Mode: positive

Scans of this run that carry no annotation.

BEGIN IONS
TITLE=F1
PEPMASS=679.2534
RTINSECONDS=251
137.060 653
151.039 905
153.055 184
191.071 172
293.081 196
297.112 326
325.108 202
351.157 530
363.122 167
364.131 999
365.135 287
526.198 302
527.205 457
679.253 183
END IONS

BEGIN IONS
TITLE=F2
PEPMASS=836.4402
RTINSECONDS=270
89.062 81
151.039 94
152.072 142
188.093 118
220.037 180
294.075 111
313.274 788
314.281 180
454.294 107
514.300 167
532.304 999
533.303 280
562.315 106
580.325 101
END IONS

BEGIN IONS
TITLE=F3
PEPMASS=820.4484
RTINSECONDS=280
122.063 59
140.073 54
151.038 74
152.071 269
170.080 57
197.080 67
220.038 147
276.069 217
438.302 105
467.297 63
516.308 999
517.309 431
546.317 219
564.333 91
END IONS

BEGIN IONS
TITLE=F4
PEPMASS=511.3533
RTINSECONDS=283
108.081 46
150.092 30
168.102 562
169.106 45
203.144 72
219.175 999
220.179 191
275.177 59
293.186 268
294.190 62
328.190 43
384.254 361
385.256 130
509.341 48
END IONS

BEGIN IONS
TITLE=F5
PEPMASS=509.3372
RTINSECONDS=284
126.092 46
137.061 25
168.102 97
219.175 221
220.177 22
293.186 51
327.185 25
328.192 93
329.194 26
383.247 110
384.254 999
385.258 298
386.261 58
509.337 101
END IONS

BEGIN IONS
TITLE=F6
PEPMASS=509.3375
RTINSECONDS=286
83.087 15
126.091 33
137.058 19
151.078 17
171.077 16
203.107 29
219.178 23
328.190 109
329.194 14
383.246 44
384.254 999
385.258 256
386.259 41
509.338 127
END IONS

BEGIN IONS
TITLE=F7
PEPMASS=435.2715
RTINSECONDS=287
111.043 38
127.036 33
137.059 11
156.076 22
173.078 17
188.066 12
215.089 999
216.092 103
217.104 52
255.211 43
273.221 41
349.195 11
435.271 362
END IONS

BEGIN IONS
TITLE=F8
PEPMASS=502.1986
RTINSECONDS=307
137.060 118
151.039 138
151.075 90
217.086 90
219.172 73
339.126 62
340.127 127
364.129 74
413.240 49
431.249 44
456.160 67
471.175 44
487.176 57
502.199 999
END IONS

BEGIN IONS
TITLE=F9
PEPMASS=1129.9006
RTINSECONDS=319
149.133 27
169.122 25
177.164 29
195.138 36
209.154 27
245.228 28
249.186 28
263.201 27
323.274 53
341.285 129
342.288 40
359.295 999
360.298 257
361.301 31
END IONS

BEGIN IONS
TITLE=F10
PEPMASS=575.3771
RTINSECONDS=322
102.067 48
124.081 36
133.086 74
144.076 70
166.087 44
177.114 62
426.130 51
428.123 60
573.031 38
573.119 37
573.373 41
573.856 36
575.377 999
END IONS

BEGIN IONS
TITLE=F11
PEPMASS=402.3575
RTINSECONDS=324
115.962 172
117.960 235
119.957 40
126.966 55
131.082 42
133.970 38
149.986 40
191.000 47
271.935 37
283.262 999
284.267 201
285.278 33
373.964 53
402.359 91
END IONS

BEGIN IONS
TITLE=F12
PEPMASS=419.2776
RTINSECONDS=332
83.012 26
129.052 38
273.220 23
277.069 197
278.068 23
293.136 26
333.168 35
339.164 34
357.177 26
375.178 22
393.197 85
417.225 125
419.278 999
END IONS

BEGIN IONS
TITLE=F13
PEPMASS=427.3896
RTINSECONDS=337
85.102 24
97.100 28
309.281 217
310.286 47
321.211 39
324.327 999
325.331 304
326.331 36
339.217 84
357.231 47
384.193 16
END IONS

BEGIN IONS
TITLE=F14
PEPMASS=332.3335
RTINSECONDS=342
91.055 999
92.061 57
95.087 61
203.884 49
240.161 53
240.271 763
241.276 90
285.856 56
332.333 931
END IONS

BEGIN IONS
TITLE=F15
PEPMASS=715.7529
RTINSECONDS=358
89.061 251
133.088 295
144.077 176
166.091 101
177.112 299
188.105 137
210.117 101
283.264 999
284.266 223
309.279 245
377.214 86
693.902 145
701.408 147
701.576 92
END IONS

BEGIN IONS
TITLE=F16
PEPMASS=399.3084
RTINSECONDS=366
115.962 107
117.960 37
131.978 18
149.989 16
159.969 16
168.002 15
311.290 32
313.943 15
373.961 28
399.308 999
END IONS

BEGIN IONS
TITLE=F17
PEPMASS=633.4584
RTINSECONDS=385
133.086 60
184.887 37
188.102 36
311.293 53
312.294 56
324.180 40
633.455 999
END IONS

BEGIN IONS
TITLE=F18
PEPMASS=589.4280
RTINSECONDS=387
80.055 50
89.058 63
133.084 93
140.069 60
144.076 33
166.087 39
177.111 39
287.192 34
554.343 42
558.011 85
559.013 33
586.031 45
587.549 56
589.425 999
END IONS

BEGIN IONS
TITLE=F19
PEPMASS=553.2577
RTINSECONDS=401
133.085 33
142.939 47
144.077 45
166.095 21
177.115 39
325.280 21
419.180 37
420.188 22
550.629 250
551.633 104
553.257 999
END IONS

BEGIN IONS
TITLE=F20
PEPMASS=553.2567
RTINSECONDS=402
119.085 25
135.120 26
142.029 26
142.939 51
195.101 27
198.972 21
419.183 70
420.189 20
550.628 224
551.562 21
551.633 112
553.259 999
END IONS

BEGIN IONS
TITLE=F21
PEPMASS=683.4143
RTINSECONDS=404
89.061 28
124.083 28
133.088 28
137.058 22
287.148 24
311.294 52
339.248 57
341.266 144
342.270 62
343.158 22
365.138 34
507.278 25
669.765 24
683.412 999
END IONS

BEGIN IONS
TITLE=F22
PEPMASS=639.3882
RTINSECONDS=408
147.117 52
239.048 32
295.109 18
337.024 219
338.028 25
393.088 287
394.092 43
469.118 71
525.181 320
526.186 94
581.243 999
582.246 304
583.248 66
637.304 343
END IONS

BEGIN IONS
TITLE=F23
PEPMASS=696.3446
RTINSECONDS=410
337.024 12
393.088 21
525.183 32
581.242 136
582.246 48
637.304 95
638.308 36
659.287 999
660.291 219
677.299 14
END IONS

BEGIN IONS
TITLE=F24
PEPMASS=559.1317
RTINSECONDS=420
171.150 15
223.061 27
224.060 17
225.044 28
227.039 15
282.052 16
283.048 19
285.010 26
301.208 42
302.218 18
355.069 21
356.066 32
357.065 38
559.131 999
END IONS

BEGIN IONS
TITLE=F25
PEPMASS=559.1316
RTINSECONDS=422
133.086 38
144.076 31
225.069 40
299.065 52
557.395 30
559.132 999
END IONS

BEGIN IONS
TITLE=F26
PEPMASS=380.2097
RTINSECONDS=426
131.002 392
143.000 417
167.036 380
170.995 834
172.990 327
174.991 582
181.051 394
184.987 428
185.011 999
187.006 400
189.007 847
191.002 425
198.999 369
199.026 513
END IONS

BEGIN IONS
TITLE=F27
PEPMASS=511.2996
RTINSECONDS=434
96.094 39
142.024 46
142.939 143
255.229 36
256.268 122
283.264 80
327.294 51
511.304 999
END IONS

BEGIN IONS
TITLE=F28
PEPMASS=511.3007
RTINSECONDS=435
98.982 55
135.116 49
142.938 128
155.011 47
212.945 48
256.269 110
283.258 88
327.291 59
341.312 49
509.249 42
511.303 999
END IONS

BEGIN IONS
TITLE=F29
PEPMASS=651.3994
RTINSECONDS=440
89.064 29
117.959 25
124.080 25
133.089 28
177.114 42
188.107 28
203.048 24
615.424 999
616.426 425
617.433 118
648.434 24
649.386 66
649.697 37
651.401 752
END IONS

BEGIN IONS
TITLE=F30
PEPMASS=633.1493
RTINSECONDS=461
223.064 27
224.066 14
225.056 24
283.264 13
285.009 19
287.007 20
299.068 19
329.245 35
355.067 31
356.071 40
357.069 81
358.069 23
631.473 26
633.149 999
END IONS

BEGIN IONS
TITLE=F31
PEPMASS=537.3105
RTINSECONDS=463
137.133 20
184.170 54
184.890 22
221.115 27
256.264 25
282.279 69
284.296 21
309.283 19
535.267 23
537.311 999
END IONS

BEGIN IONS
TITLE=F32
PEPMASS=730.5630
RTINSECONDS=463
184.073 863
245.154 101
309.258 482
337.254 501
355.262 659
356.265 140
412.288 150
414.299 227
430.294 646
431.299 217
685.431 159
686.440 999
687.439 349
728.488 181
END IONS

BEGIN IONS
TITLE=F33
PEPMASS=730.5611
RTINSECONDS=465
184.073 691
337.254 94
355.262 131
414.304 87
415.302 56
416.316 145
417.314 57
430.295 63
685.434 162
686.439 999
687.442 304
688.437 60
728.502 73
729.003 88
END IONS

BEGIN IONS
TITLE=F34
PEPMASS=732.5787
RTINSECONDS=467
184.073 381
215.181 76
280.265 63
321.257 89
323.271 71
339.268 151
341.283 117
414.301 999
415.302 331
416.314 201
417.317 77
552.496 97
553.500 58
570.507 63
END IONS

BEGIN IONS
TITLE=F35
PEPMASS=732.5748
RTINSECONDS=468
158.083 89
184.074 306
201.163 58
215.180 136
280.262 45
321.258 63
339.270 206
340.270 91
414.300 999
415.304 340
416.311 106
552.494 144
553.500 40
570.509 73
END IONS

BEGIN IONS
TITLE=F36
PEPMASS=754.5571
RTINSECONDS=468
436.288 57
502.254 42
696.594 98
722.600 46
736.547 188
737.543 150
751.529 122
752.550 82
754.558 999
END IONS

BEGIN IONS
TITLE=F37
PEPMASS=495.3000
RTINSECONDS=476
184.892 48
495.301 999
END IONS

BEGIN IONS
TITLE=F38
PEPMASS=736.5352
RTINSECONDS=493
184.075 75
251.179 54
284.811 49
414.303 53
722.403 51
732.683 48
733.439 65
733.523 230
734.567 69
736.533 999
END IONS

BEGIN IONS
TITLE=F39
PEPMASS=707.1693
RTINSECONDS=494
223.064 32
299.063 26
301.061 22
309.260 21
337.256 17
355.070 38
355.264 20
356.071 30
357.070 60
358.066 19
361.022 22
372.104 16
431.088 19
707.168 999
END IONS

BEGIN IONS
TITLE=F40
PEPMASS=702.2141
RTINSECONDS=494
223.063 420
224.062 141
225.046 160
267.001 145
281.052 209
285.010 163
299.062 323
341.017 227
355.070 999
356.074 342
357.067 196
359.031 305
371.101 315
429.090 261
END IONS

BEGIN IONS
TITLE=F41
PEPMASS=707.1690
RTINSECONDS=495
223.063 24
224.068 25
225.060 22
281.052 26
285.012 20
299.065 22
300.063 21
355.067 57
356.070 41
357.071 46
358.068 22
360.025 21
536.541 31
707.168 999
END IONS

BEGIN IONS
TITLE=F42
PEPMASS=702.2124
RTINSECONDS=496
73.047 149
149.047 157
223.063 361
225.045 191
281.051 249
299.063 319
341.019 225
355.070 999
356.071 310
357.065 191
359.027 284
371.103 258
372.101 152
429.084 272
END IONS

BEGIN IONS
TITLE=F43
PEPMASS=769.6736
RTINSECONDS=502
148.003 188
179.000 278
194.996 412
197.012 246
198.996 71
210.994 95
213.007 105
214.992 95
229.004 91
281.107 110
357.277 82
488.280 222
766.498 103
769.672 999
END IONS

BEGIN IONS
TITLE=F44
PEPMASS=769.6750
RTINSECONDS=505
148.003 109
164.986 85
179.001 220
194.998 157
197.012 133
210.991 87
213.007 166
229.002 164
435.276 72
449.301 68
488.282 235
489.287 128
766.497 106
769.676 999
END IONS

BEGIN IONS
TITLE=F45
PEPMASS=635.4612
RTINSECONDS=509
264.270 34
283.262 60
311.296 39
348.257 36
407.253 46
421.273 109
422.266 76
548.427 91
549.443 61
601.422 31
617.457 39
633.146 119
633.457 34
635.461 999
END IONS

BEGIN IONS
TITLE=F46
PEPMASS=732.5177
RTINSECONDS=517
184.072 83
195.004 44
319.221 35
357.277 83
413.200 60
414.300 57
436.283 92
452.277 31
454.291 40
716.522 145
717.525 56
718.530 57
729.460 49
732.518 999
END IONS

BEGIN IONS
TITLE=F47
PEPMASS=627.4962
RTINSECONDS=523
145.061 131
223.206 101
237.221 40
266.247 49
280.229 93
294.243 61
355.069 39
367.261 35
385.276 40
477.994 34
542.014 98
560.014 54
624.033 999
625.035 196
END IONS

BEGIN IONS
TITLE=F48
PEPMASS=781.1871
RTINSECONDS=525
223.063 40
285.012 24
299.064 37
300.063 35
342.021 26
355.069 91
356.073 84
357.070 95
358.072 25
359.032 29
361.026 24
371.103 33
431.085 27
781.187 999
END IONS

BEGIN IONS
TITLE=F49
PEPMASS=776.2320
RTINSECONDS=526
223.064 336
225.044 111
281.052 237
285.010 159
297.083 171
299.062 411
341.019 205
355.070 999
356.070 398
357.067 214
359.029 366
360.030 117
371.102 354
429.088 273
END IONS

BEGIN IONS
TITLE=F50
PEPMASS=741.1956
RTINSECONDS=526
147.068 208
149.045 411
167.056 250
221.087 189
239.097 320
281.051 727
299.062 999
300.062 185
301.061 219
341.020 411
355.069 289
359.029 560
415.038 338
738.554 217
END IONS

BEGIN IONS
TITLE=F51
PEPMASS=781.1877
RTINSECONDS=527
187.034 39
266.994 34
281.054 34
283.050 41
299.061 44
301.060 41
343.018 37
355.072 117
356.071 108
357.069 111
361.032 35
373.102 46
431.085 36
781.188 999
END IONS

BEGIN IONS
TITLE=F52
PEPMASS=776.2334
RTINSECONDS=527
223.064 324
267.000 153
281.053 188
285.012 164
299.062 320
300.064 192
341.019 223
355.070 999
356.067 332
357.066 288
359.028 407
371.103 286
429.088 195
445.119 136
END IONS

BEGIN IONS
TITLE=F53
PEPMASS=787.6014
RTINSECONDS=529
148.003 115
187.037 999
188.042 74
205.049 45
486.260 41
488.281 51
623.558 148
624.556 48
784.180 134
784.547 40
785.184 105
785.501 39
785.577 110
787.596 520
END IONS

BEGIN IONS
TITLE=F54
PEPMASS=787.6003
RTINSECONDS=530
148.003 30
187.036 999
188.037 96
205.044 34
486.264 43
488.278 24
502.258 56
623.567 42
624.555 49
784.175 67
785.194 57
785.575 78
787.599 520
END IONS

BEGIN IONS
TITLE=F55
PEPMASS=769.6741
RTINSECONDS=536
164.984 134
167.072 75
179.001 309
180.002 78
180.982 74
194.997 222
197.012 140
198.991 88
210.992 108
213.005 141
229.001 141
281.104 71
488.279 91
769.676 999
END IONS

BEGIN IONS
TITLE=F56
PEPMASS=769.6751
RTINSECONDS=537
148.006 88
164.985 133
167.071 128
179.002 374
180.002 74
180.981 140
194.996 220
196.977 105
197.012 145
198.991 105
210.993 131
229.001 166
488.281 124
769.674 999
END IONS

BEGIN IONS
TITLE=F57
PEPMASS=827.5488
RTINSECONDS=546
475.209 24
521.265 51
522.253 26
548.242 199
549.250 999
550.254 288
551.249 45
799.557 36
800.542 33
827.548 335
END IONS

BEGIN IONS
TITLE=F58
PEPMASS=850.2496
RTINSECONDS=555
223.062 140
281.053 154
285.012 202
299.064 209
300.067 123
341.020 143
355.072 999
356.070 289
357.070 207
359.029 290
360.035 142
371.101 315
372.101 244
429.090 190
END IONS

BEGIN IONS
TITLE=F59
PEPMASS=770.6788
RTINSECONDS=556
164.984 140
179.003 407
180.982 120
194.997 382
197.013 228
210.993 111
213.004 201
229.004 187
230.002 132
249.080 117
435.277 221
449.297 131
488.286 158
770.674 999
END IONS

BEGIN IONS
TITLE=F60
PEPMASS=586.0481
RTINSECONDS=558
97.065 50
121.102 130
123.118 53
125.095 65
149.134 78
195.178 48
265.254 143
266.259 54
413.976 87
455.990 54
475.992 126
558.018 999
559.028 102
586.047 306
END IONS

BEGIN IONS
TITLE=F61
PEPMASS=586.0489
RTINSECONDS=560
177.165 37
288.934 49
393.974 44
413.975 39
455.988 155
475.993 143
524.502 54
526.533 36
558.015 999
559.018 150
583.462 40
586.047 331
END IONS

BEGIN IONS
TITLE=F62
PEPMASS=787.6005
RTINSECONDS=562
187.037 999
188.041 71
623.551 126
624.557 47
785.578 65
787.600 636
END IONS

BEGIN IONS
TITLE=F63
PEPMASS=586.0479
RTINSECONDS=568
324.215 33
362.187 170
418.251 447
419.253 109
427.253 66
455.991 44
474.314 999
475.318 289
475.991 84
530.377 499
531.378 156
558.016 497
559.013 76
586.045 208
END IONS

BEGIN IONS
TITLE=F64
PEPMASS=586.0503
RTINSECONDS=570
277.138 39
302.249 48
325.160 39
413.976 63
418.249 42
455.990 94
474.314 125
475.311 50
475.984 88
530.373 64
558.016 999
559.021 133
583.485 51
586.047 441
END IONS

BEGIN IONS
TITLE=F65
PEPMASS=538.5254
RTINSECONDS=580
236.237 21
252.270 139
253.269 27
256.264 19
264.269 999
265.273 188
266.276 21
281.294 54
282.280 488
283.284 106
299.306 51
318.794 21
363.787 32
520.509 27
END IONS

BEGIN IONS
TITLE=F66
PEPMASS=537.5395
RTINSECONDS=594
280.265 350
281.296 292
282.280 999
283.284 306
297.291 81
299.304 246
318.794 250
336.806 75
355.073 68
363.790 170
381.805 93
408.786 126
426.810 75
453.784 83
END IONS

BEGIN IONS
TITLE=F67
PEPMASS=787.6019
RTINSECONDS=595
148.004 62
187.037 999
188.041 99
502.259 66
623.550 90
624.549 80
785.672 54
787.596 358
END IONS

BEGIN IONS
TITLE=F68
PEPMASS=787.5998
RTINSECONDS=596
187.038 999
188.035 51
357.284 56
486.275 113
502.271 47
623.556 133
624.559 59
785.577 108
787.606 637
END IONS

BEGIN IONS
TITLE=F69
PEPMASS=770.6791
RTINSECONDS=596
164.987 241
179.002 457
194.995 332
196.973 114
197.012 156
210.992 131
213.008 221
229.001 174
249.078 143
267.090 126
435.282 137
436.284 105
488.283 311
770.678 999
END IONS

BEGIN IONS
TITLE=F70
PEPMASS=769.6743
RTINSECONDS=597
164.986 151
167.070 187
179.002 344
180.003 76
194.997 227
197.011 109
198.990 97
213.006 204
229.003 139
281.105 110
297.100 87
488.283 218
766.503 106
769.675 999
END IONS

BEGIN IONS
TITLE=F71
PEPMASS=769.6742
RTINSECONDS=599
148.005 199
179.000 165
180.982 116
194.997 244
197.011 95
210.990 102
213.007 130
214.007 83
229.001 78
435.283 87
488.280 371
489.287 138
766.499 115
769.674 999
END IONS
